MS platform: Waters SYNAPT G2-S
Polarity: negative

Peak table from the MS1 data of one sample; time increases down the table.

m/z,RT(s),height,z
299.077,164,3.3e3,-
179.035,164,2.7e3,-
549.161,164,2.6e3,-
418.207,164,1.6e3,-
385.112,164,1.5e3,-
301.057,164,3.6e2,-
565.119,164,3.4e2,-
651.115,164,3.1e2,-
213.113,164,2.6e2,-
382.016,164,2.4e2,-
306.138,165,3.3e3,-
111.081,165,2.0e3,-
665.172,165,1.9e3,1
164.071,165,1.5e3,-
256.119,165,1.5e3,-
367.013,165,1.3e3,-
162.022,165,1.3e3,-
216.981,165,1.1e3,-
402.044,165,1.1e3,-
429.211,165,9.2e2,-
341.124,165,8.5e2,-
215.129,165,7.0e2,-
289.002,165,5.6e2,-
204.030,165,5.5e2,-
197.081,165,4.9e2,-
252.978,165,3.0e2,-
261.044,165,2.7e2,-
307.140,167,2.3e3,-
395.029,167,1.1e3,-
441.176,167,7.7e2,-
287.056,167,6.0e2,-
445.206,167,4.5e2,-
421.172,167,3.5e2,-
288.057,167,2.2e2,-
466.069,168,3.1e3,-
429.177,168,1.9e3,-
378.158,168,1.9e3,1
332.117,168,1.8e3,-
405.177,168,1.6e3,1
137.024,168,1.0e3,-
647.127,168,9.2e2,-
381.117,168,7.8e2,-
228.124,168,7.4e2,-
369.118,168,7.0e2,-
162.055,168,2.9e2,-
195.066,169,1.3e3,-
320.118,169,8.7e2,-
261.134,169,8.1e2,-
439.160,169,4.5e2,-
353.127,169,4.3e2,-
626.083,169,4.0e2,-
465.104,169,2.3e2,-
488.157,170,3.4e3,1
255.066,170,2.5e3,-
666.091,170,2.2e3,-
126.092,170,1.7e3,-
677.120,170,1.5e3,-
291.135,170,1.2e3,-
469.055,170,1.0e3,-
254.103,170,9.5e2,-
307.176,170,7.6e2,-
136.040,170,6.0e2,-
447.222,170,4.6e2,-
377.197,170,4.1e2,-
243.124,171,2.0e3,-
339.035,171,1.4e3,-
248.012,171,1.1e3,-
187.007,171,1.1e3,-
295.131,171,1.0e3,-
521.166,171,7.6e2,-
626.144,171,6.7e2,-
392.138,171,6.1e2,-
479.159,171,4.4e2,-
364.017,171,4.3e2,-
367.050,171,3.5e2,-
209.045,171,2.6e2,-
121.065,172,3.5e3,-
373.151,172,2.0e3,-
263.150,172,1.6e3,-
213.113,172,1.5e3,-
187.133,172,1.0e3,-
167.035,172,9.8e2,-
282.968,172,9.7e2,-
227.129,172,9.6e2,-
358.199,172,9.1e2,-
762.175,172,8.3e2,-
257.103,172,7.7e2,-
245.139,172,7.6e2,-
139.040,172,7.5e2,-
270.008,172,6.9e2,-
495.978,172,6.6e2,-
429.214,172,5.6e2,-
304.122,172,4.5e2,-
277.002,172,4.4e2,-
343.141,172,4.2e2,-
448.993,172,4.1e2,-
493.102,172,4.0e2,-
268.990,172,3.7e2,-
260.990,172,3.2e2,-
425.011,172,2.7e2,-
137.060,172,2.7e2,-
446.994,173,3.3e3,-
251.104,173,1.1e3,-
513.015,173,9.9e2,-
481.006,173,7.6e2,-
367.143,173,6.8e2,-
440.159,173,6.6e2,-
593.075,173,5.6e2,-
482.002,173,5.2e2,-
301.129,173,3.5e2,-
226.018,173,3.5e2,-
326.172,173,2.8e2,-
181.014,173,2.7e2,-
319.140,174,3.8e3,1
419.090,174,3.2e3,-
547.146,174,2.5e3,-
335.171,174,1.7e3,1
636.170,174,4.0e2,-
449.203,174,3.8e2,-
212.410,174,3.1e2,-
177.056,174,3.1e2,-
127.113,174,3.1e2,-
462.973,174,2.7e2,-
138.092,175,3.8e3,-
132.045,175,2.7e3,-
223.062,175,1.6e3,-
348.148,175,9.1e2,-
254.982,175,6.3e2,-
301.165,175,5.8e2,-
279.018,175,4.8e2,-
243.033,175,3.9e2,-
459.185,175,3.6e2,-
122.069,175,2.8e2,-
262.012,175,2.4e2,-
680.070,176,3.3e3,1
616.205,176,3.2e3,-
691.097,176,3.0e3,1
894.174,176,1.5e3,-
201.113,176,1.4e3,-
713.080,176,1.4e3,-
463.089,176,1.3e3,1
847.265,176,1.1e3,-
183.102,176,7.1e2,-
661.097,176,5.1e2,-
255.124,176,4.7e2,-
130.087,176,2.9e2,-
204.066,178,2.2e3,-
307.140,178,2.2e3,-
303.108,178,2.1e3,-
688.098,178,2.0e3,-
477.103,178,1.1e3,-
415.143,178,6.3e2,-
513.064,178,5.2e2,-
361.151,179,3.5e3,-
228.124,179,3.3e3,-
299.056,179,2.9e3,-
256.119,179,1.6e3,-
416.193,179,1.5e3,-
359.135,179,1.4e3,-
153.091,179,8.8e2,-
236.096,179,7.4e2,-
462.968,179,6.4e2,-
301.038,179,3.8e2,-
398.033,179,2.9e2,-
480.004,180,3.0e3,-
416.155,180,2.1e3,1
467.060,180,2.0e3,-
427.197,180,1.9e3,-
468.066,180,1.0e3,-
155.107,180,1.0e3,-
491.157,180,8.2e2,-
377.183,180,4.8e2,-
193.086,180,4.5e2,-
164.072,180,4.4e2,-
239.090,181,1.5e3,-
413.146,181,1.4e3,-
196.061,181,9.6e2,-
225.112,181,7.9e2,-
164.035,182,4.0e3,-
364.180,182,3.6e3,-
245.093,182,3.0e3,-
120.045,182,2.7e3,-
366.177,182,3.6e2,-
682.085,183,3.2e3,1
595.167,183,3.0e3,-
371.132,183,1.5e3,-
318.137,183,1.4e3,-
737.181,183,1.4e3,-
515.080,183,1.4e3,-
893.179,183,1.0e3,-
698.061,183,7.9e2,-
415.198,183,3.6e2,-
228.124,184,4.1e3,1
469.075,184,3.2e3,1
693.113,184,3.1e3,1
346.097,184,2.4e3,1
715.096,184,1.7e3,-
397.150,184,1.1e3,1
545.070,184,1.1e3,-
129.091,184,7.6e2,-
